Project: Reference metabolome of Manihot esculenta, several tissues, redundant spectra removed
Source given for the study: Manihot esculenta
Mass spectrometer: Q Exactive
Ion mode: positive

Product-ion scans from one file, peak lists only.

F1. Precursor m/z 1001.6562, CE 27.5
mass|relative abundance
522.3550|18.7
184.0731|100.0
124.9997|22.8
86.0963|34.0

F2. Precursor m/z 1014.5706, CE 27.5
mass|relative abundance
405.1764|4.7
404.1736|100.0
362.1625|3.3
344.1527|5.6
276.0537|6.1
271.0486|7.6
253.0378|98.5
244.1217|13.3
238.0144|3.8
235.0272|31.4
226.1109|15.1
153.0069|13.7
137.0595|41.7
134.9962|53.2
122.0361|3.1
116.9857|41.9
98.9750|22.4
84.0806|5.5

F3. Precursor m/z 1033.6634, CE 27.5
mass|relative abundance
541.3336|55.3
516.3206|3.1
515.3180|100.0

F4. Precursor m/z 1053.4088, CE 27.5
mass|relative abundance
1053.4066|100.0
845.3409|19.9
844.3244|74.0
663.2719|12.3
647.2443|18.9
636.2508|8.4
635.2476|18.6
439.1731|19.8
438.1641|46.3
437.1544|10.4
425.1546|11.6
423.1395|5.1
409.1631|4.1
229.0837|4.4
216.0757|14.5
213.0886|4.5
205.0470|76.7
203.0681|10.4

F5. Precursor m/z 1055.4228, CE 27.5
mass|relative abundance
1055.4214|100.0
847.3539|4.7
846.3435|23.6
650.2620|9.0
649.2604|76.8
631.2529|4.4
539.3094|6.1
538.3077|6.7
443.1695|6.4
438.1671|11.1
427.1736|6.4
426.1652|11.9
233.0780|4.1
232.0712|2.5
229.0842|4.6
216.0766|4.4
205.0470|28.5

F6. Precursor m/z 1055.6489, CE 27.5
mass|relative abundance
540.3217|5.5
539.3180|100.0
538.8190|4.0
184.0730|9.2
147.0438|5.5
124.9994|3.5
104.1068|4.5
86.0963|5.8

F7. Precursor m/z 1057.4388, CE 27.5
mass|relative abundance
1057.4377|100.0
650.2681|1.1
649.2604|30.1
439.1737|2.8
438.1620|5.4
427.1715|4.2
426.1680|3.2
233.0783|7.1
232.0697|2.0
229.0845|1.1
216.0757|7.1
213.0898|1.4
205.0470|32.2
203.0681|1.1
176.0450|1.3

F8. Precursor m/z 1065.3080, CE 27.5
mass|relative abundance
381.0786|100.0

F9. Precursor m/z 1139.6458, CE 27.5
mass|relative abundance
1139.6320|3.1
704.3891|9.7
703.3858|100.0
541.3335|28.0
359.2633|3.9
341.2531|3.9

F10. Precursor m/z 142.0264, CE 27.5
mass|relative abundance
132.6291|56.2
119.0191|100.0
117.4805|49.3
113.5667|53.6
78.5303|51.5

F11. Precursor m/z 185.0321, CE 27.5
mass|relative abundance
183.4873|86.0
153.9532|100.0
111.9846|75.9
109.2828|82.2
87.9730|87.4

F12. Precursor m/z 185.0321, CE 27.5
mass|relative abundance
144.7495|97.1
130.4847|81.9
77.9628|75.5
73.3229|98.8
67.6488|100.0
62.3517|78.5

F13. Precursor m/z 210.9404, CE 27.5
mass|relative abundance
210.9395|100.0
100.1710|23.7
77.6921|24.7
73.8159|22.4
72.4511|21.4
63.1851|22.3

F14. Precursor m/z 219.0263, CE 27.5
mass|relative abundance
219.0258|68.1
176.9329|66.4
142.1792|69.2
97.0239|55.8
92.1012|100.0

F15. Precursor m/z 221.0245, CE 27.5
mass|relative abundance
209.6461|80.4
104.9006|100.0
89.6277|87.4
50.7420|73.8
50.5919|62.8

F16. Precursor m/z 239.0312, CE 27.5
mass|relative abundance
150.0549|100.0
127.0382|64.0
84.0808|83.1
69.0339|56.5

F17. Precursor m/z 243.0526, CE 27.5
mass|relative abundance
237.1888|95.7
226.8058|93.7
113.1093|93.5
84.0682|100.0
59.9203|85.9

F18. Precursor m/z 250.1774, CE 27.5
mass|relative abundance
250.1772|100.0
141.6610|1.8
105.3981|1.7
79.9793|1.6
63.8431|1.4
63.7846|1.5
62.3409|1.4
60.1487|1.6
56.9650|3.0
56.8075|1.7

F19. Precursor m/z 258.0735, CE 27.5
mass|relative abundance
258.0733|100.0
110.0714|24.9
55.0802|15.8
50.9443|16.0

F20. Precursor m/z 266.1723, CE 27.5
mass|relative abundance
266.1721|100.0
247.2434|1.3
219.0172|1.2
201.0069|4.4
122.1641|1.1
116.9856|1.3
57.0700|1.4

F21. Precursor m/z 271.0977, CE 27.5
mass|relative abundance
271.0977|100.0
247.9662|1.9
244.0870|3.6
243.0823|2.0
148.0689|1.8
137.0654|2.0
136.0614|4.3
110.0711|2.9
70.0649|2.0
66.0548|1.6
56.9464|1.4
51.0403|1.4

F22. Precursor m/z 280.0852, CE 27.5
mass|relative abundance
275.0794|36.6
257.0688|30.9
249.0991|7.6
239.0579|4.9
231.0897|100.0
229.0744|4.0
213.0791|31.1
211.0635|5.3
201.0429|11.7
183.0690|5.2
183.0325|14.8
171.0324|3.9
150.0265|6.6
149.0229|29.9
98.9752|3.7
71.9517|4.2
57.0700|3.1
56.9650|74.9

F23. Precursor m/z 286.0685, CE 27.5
mass|relative abundance
286.0712|100.0
200.1315|57.8
156.8327|59.5
129.5022|57.0
81.4500|57.0
64.3316|56.7
54.8150|52.7

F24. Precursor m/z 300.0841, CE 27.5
mass|relative abundance
300.0835|100.0
174.1082|41.0
173.2228|43.5
77.8710|43.3
70.0649|54.1

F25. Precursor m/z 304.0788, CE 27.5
mass|relative abundance
304.0797|100.0
286.6991|7.0
161.0292|11.5
124.8643|7.1

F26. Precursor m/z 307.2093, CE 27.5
mass|relative abundance
138.0628|53.6
137.0595|100.0
123.0393|4.2
122.0359|11.0
94.0411|3.9

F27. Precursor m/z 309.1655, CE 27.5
mass|relative abundance
223.9782|3.1
62.0602|100.0

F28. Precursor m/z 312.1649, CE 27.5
mass|relative abundance
132.1016|31.7
86.0962|100.0
69.0697|3.2

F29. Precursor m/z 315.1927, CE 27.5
mass|relative abundance
315.1922|100.0
268.7646|1.8
236.7674|2.0
199.8643|1.9
116.9847|1.6
96.8715|1.6
95.0850|2.9
81.0695|2.3
69.0701|1.5
67.0541|2.9
57.0700|1.6
57.0338|1.3
55.0545|1.9

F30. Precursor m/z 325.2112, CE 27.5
mass|relative abundance
325.2109|100.0
313.8615|4.0
205.6812|4.2
128.7835|3.5
111.7052|4.0
73.2199|3.7
61.1837|3.4
58.7752|3.6
55.0541|3.4

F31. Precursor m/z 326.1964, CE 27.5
mass|relative abundance
303.1801|11.5
237.0974|7.9
221.1019|4.2
171.0136|100.0
156.9982|4.4
155.0188|26.6
153.0027|4.4

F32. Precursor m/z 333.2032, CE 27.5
mass|relative abundance
333.2029|100.0
315.1913|10.3
313.8511|5.6
311.0650|5.7
185.1021|6.1
134.9963|6.5
116.9859|11.6
102.0549|6.2
98.9749|9.6
93.0690|6.8
57.0700|10.1

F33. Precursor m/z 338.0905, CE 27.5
mass|relative abundance
292.9852|18.7
274.9731|11.6
273.0639|62.8
255.0534|72.3
247.0856|11.6
245.0693|6.5
237.0432|9.8
229.0742|41.0
227.0584|11.9
211.0637|18.2
209.0480|16.2
183.0687|6.3
153.0067|5.2
149.0120|8.9
134.9962|21.1
116.9856|25.7
98.9751|16.4
56.9650|100.0

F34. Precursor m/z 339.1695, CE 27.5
mass|relative abundance
333.2993|48.6
217.7681|46.4
133.1003|47.8
92.1029|75.8
83.0853|50.0
69.0700|74.5
67.0543|66.1
55.0545|100.0

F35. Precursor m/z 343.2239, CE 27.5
mass|relative abundance
343.2236|100.0
303.2313|1.1
258.2940|0.8

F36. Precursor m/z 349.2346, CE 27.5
mass|relative abundance
349.2338|100.0
190.9619|3.8
172.9518|5.7
149.8169|2.6
67.0542|2.5

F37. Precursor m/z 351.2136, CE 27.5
mass|relative abundance
351.2133|100.0
290.3172|1.3
81.0696|1.2
74.9358|1.0
71.0321|1.0
67.0541|1.3

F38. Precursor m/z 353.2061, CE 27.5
mass|relative abundance
353.2057|100.0
321.8195|2.8
238.2289|2.6
234.7334|2.8
194.7865|2.4
95.0854|5.1
81.0697|3.1
67.0544|3.2

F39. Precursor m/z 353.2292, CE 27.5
mass|relative abundance
353.2290|100.0
152.0017|0.9
98.9753|1.3
56.9650|2.3

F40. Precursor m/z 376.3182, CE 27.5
mass|relative abundance
376.3176|100.0
313.3280|2.4
88.0752|2.0
71.0854|1.6
57.0700|2.7

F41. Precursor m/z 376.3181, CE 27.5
mass|relative abundance
376.3176|100.0
92.1027|2.9
78.8966|1.0
57.0177|1.2

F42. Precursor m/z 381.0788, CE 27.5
mass|relative abundance
381.0789|100.0
188.1907|5.9
99.9017|4.9
75.9894|6.3

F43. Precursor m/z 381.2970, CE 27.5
mass|relative abundance
381.2964|100.0
202.9125|2.1
162.9445|1.7
111.0553|2.0
106.9765|1.8
92.1023|4.1
89.0593|2.5
80.8776|1.7
70.0964|1.7

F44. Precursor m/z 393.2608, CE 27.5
mass|relative abundance
393.2600|100.0
305.0139|1.0
194.1147|16.4
171.1177|1.2
149.0231|2.3

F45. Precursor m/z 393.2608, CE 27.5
mass|relative abundance
393.2600|100.0
305.0139|1.0
194.1147|16.4
171.1177|1.2
149.0231|2.3

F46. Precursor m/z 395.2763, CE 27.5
mass|relative abundance
395.2761|100.0
383.7829|1.3
309.9433|1.3
180.8150|1.2
102.8895|1.1
98.9838|1.8
95.0860|1.5
91.0538|1.3
85.0585|1.2
79.0543|1.3
69.0697|1.6
57.0702|1.8
55.0546|1.1

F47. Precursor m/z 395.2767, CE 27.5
mass|relative abundance
395.2758|100.0
232.2122|1.2
107.9699|0.9
93.0692|1.0
57.0700|1.4

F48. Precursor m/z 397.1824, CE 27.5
mass|relative abundance
268.1034|12.4
136.0616|100.0

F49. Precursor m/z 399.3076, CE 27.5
mass|relative abundance
399.3073|100.0
320.3782|0.5
132.0392|0.5
110.0908|0.5
101.0594|0.5
88.0214|0.7
84.0443|0.5
81.0697|0.5
72.0443|0.6
69.0700|0.5
57.0700|0.5
55.0546|0.5

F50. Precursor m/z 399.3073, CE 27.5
mass|relative abundance
399.3070|100.0
290.9362|0.5
114.8961|0.5
71.9183|0.5
65.8895|0.5

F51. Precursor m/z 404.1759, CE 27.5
mass|relative abundance
62.0602|100.0

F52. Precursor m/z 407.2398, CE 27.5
mass|relative abundance
407.2395|100.0
343.0805|1.9
288.2881|2.1
157.1581|1.7
95.0854|3.1
85.1006|1.7
81.0695|2.4
68.0749|1.7
67.0542|4.2

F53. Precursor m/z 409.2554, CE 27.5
mass|relative abundance
409.2553|100.0
369.1907|1.4
319.2275|1.7
234.1622|0.9
145.9691|1.0
121.1010|1.4
120.1418|1.1
107.0855|1.1
105.0693|1.3
95.0847|1.3
81.0695|1.6
56.9650|2.3

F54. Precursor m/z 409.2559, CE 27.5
mass|relative abundance
409.2552|100.0
192.9252|1.6
138.5302|1.6
108.1560|1.6
104.3528|1.6
95.8666|1.8
76.2504|1.6
63.3296|1.4
58.2421|1.5
52.2417|1.2
50.7416|1.4

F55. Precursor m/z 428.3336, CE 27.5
mass|relative abundance
428.3334|100.0
406.2051|4.4
388.1955|4.4
259.0952|1.9
237.0594|9.1
222.0374|1.2
219.0503|1.2
195.0501|2.1
193.0498|5.3
149.0232|8.6
137.0594|39.2
123.0549|2.3
122.0358|3.0

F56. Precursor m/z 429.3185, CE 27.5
mass|relative abundance
429.3179|100.0

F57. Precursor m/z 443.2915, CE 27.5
mass|relative abundance
443.2881|100.0
213.8841|4.4
104.9522|4.2
76.0468|3.6

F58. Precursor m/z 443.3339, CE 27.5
mass|relative abundance
443.3333|100.0

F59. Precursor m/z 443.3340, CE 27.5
mass|relative abundance
443.3334|100.0
149.0231|0.5
119.0854|0.5
107.0849|0.5
95.0853|0.6
93.0696|0.6
81.0696|0.8
69.0699|0.6

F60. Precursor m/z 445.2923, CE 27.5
mass|relative abundance
445.2906|100.0
382.3660|3.6
330.1370|2.5
125.9336|2.1
119.0851|3.4
111.9810|2.5
107.0856|3.6
104.9920|3.8
88.0749|2.9
88.0211|2.5
57.0699|2.1
55.0544|2.8
53.0388|1.7

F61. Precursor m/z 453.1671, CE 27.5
mass|relative abundance
453.1659|100.0
370.2468|7.8
323.9597|8.6
107.0851|9.7
95.0850|13.4
93.0697|8.3
92.1024|19.9
70.0651|8.2
56.9650|10.7
55.9120|7.5

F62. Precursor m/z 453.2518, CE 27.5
mass|relative abundance
393.2290|10.0
360.2191|8.6
355.2144|8.2
337.2041|100.0
319.1930|25.1
149.0120|3.3
146.9967|6.1
128.9858|3.5
71.9517|4.3
56.9650|40.8

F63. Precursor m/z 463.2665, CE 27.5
mass|relative abundance
463.2642|100.0
422.7843|3.3
364.9664|2.6
218.8432|2.8
108.1080|3.0
96.8782|2.4
95.0852|5.4
81.0697|5.4

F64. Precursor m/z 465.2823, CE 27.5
mass|relative abundance
465.2815|100.0
219.0651|2.9
167.8377|2.2
96.0406|2.0
82.8931|1.8

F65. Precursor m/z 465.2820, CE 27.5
mass|relative abundance
465.2813|100.0
365.9080|1.8
237.7322|2.0
168.8553|1.7

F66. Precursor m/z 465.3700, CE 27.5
mass|relative abundance
465.3702|100.0
435.3548|4.2
200.1491|3.4
199.2341|3.5
110.0935|3.2

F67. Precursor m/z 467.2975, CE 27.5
mass|relative abundance
467.2969|100.0
405.1637|2.2
312.1092|2.1
265.7532|1.9
98.9841|2.2
63.9551|1.7

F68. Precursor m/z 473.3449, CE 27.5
mass|relative abundance
473.3441|100.0
238.7402|0.6
205.1225|1.1
108.0265|0.7
93.0699|0.8
83.0857|0.6
81.0695|0.7
57.0701|1.0

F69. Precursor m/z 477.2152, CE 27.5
mass|relative abundance
458.2183|7.1
453.2154|20.0
436.2082|8.6
435.2044|100.0
431.1666|7.1
417.1932|8.8
393.1944|6.9
375.1830|6.9
357.1717|10.1
153.0069|18.3
134.9962|75.0
116.9857|65.6
98.9751|38.5
56.9650|21.0

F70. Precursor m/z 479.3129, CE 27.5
mass|relative abundance
479.3106|100.0
446.4689|2.9
123.0784|2.0
79.0537|2.3
66.9898|1.8
53.0164|1.6

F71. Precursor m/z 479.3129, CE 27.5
mass|relative abundance
479.3131|100.0
435.2604|3.2
434.2589|2.6
399.4555|2.1
366.7846|2.1
315.0935|1.8
306.6686|1.9
247.8603|2.0
191.1482|2.1
126.0541|3.5
88.9268|1.7
80.8932|2.2

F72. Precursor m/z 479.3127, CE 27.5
mass|relative abundance
479.3114|100.0
455.2645|1.7
433.8712|1.5
225.0447|1.2
148.0476|1.2

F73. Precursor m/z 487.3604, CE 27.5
mass|relative abundance
487.3598|100.0
242.8779|0.9
133.1009|1.1
124.0491|0.8
91.0987|0.8
91.0542|1.1
60.0557|1.5
56.8975|0.7
55.0545|0.7

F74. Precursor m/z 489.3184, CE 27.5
mass|relative abundance
489.3147|100.0
136.0616|22.1
104.9919|3.3
89.0596|3.9
